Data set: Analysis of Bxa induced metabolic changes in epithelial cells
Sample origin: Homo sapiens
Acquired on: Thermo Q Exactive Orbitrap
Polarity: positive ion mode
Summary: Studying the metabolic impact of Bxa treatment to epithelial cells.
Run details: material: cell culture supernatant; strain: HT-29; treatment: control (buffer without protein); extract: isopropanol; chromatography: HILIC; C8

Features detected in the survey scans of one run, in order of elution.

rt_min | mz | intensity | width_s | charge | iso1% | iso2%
8.74 | 245.995 | 2.8e4 | 6 | - | - | -
8.74 | 425.953 | 2.7e4 | 4 | - | - | -
8.74 | 226.987 | 2.6e4 | 6 | - | - | -
8.74 | 357.978 | 2.5e4 | 4 | - | - | -
8.74 | 402.937 | 2.4e4 | 4 | 1 | 38 | 20
8.74 | 218.984 | 2.3e4 | 6 | - | - | -
8.74 | 354.064 | 2.3e4 | 6 | - | - | -
8.74 | 159.560 | 2.3e4 | 5 | - | - | -
8.75 | 250.950 | 2.0e5 | 7 | 1 | 24 | -
8.75 | 73.532 | 1.6e5 | 6 | - | - | -
8.75 | 339.967 | 1.6e5 | 4 | 1 | 26 | 13
8.75 | 338.971 | 1.6e5 | 4 | - | - | -
8.75 | 146.030 | 1.5e5 | 4 | 1 | 4 | 13
8.75 | 286.959 | 1.1e5 | 4 | - | - | -
8.75 | 169.046 | 9.0e4 | 9 | 1 | 12 | 14
8.75 | 423.955 | 5.9e4 | 4 | - | - | -
8.75 | 384.926 | 4.3e4 | 4 | - | - | -
8.75 | 287.960 | 3.6e4 | 4 | - | - | -
8.75 | 400.939 | 3.1e4 | 5 | - | - | -
8.75 | 142.035 | 3.1e4 | 8 | 1 | 15 | 17
8.75 | 424.956 | 2.8e4 | 4 | - | - | -
8.75 | 404.911 | 2.1e4 | 5 | - | - | -
8.75 | 82.014 | 1.7e5 | 6 | 1 | 12 | 13
8.75 | 355.980 | 6.2e4 | 5 | - | - | -
8.75 | 323.091 | 5.9e4 | 9 | 1 | 13 | 17
8.75 | 383.930 | 3.6e4 | 4 | - | - | -
8.75 | 200.973 | 3.1e4 | 6 | - | - | -
8.75 | 498.907 | 2.6e4 | 4 | - | - | -
8.75 | 71.029 | 2.0e4 | 6 | - | - | -
8.76 | 100.024 | 1.5e5 | 8 | 1 | 10 | 13
8.76 | 291.977 | 7.2e4 | 8 | 1 | 22 | 25
8.76 | 382.941 | 3.5e4 | 8 | - | - | -
8.76 | 296.943 | 2.2e4 | 5 | - | - | -
8.76 | 405.957 | 2.0e4 | 7 | - | - | -
8.76 | 385.927 | 2.0e4 | 4 | - | - | -
8.77 | 252.948 | 5.1e4 | 7 | 1 | 13 | -
8.77 | 216.000 | 2.0e4 | 8 | - | - | -
8.78 | 146.030 | 1.2e5 | 5 | - | - | -
8.79 | 158.118 | 3.4e4 | 13 | - | - | -
8.80 | 166.053 | 8.8e4 | 6 | 1 | 7 | -
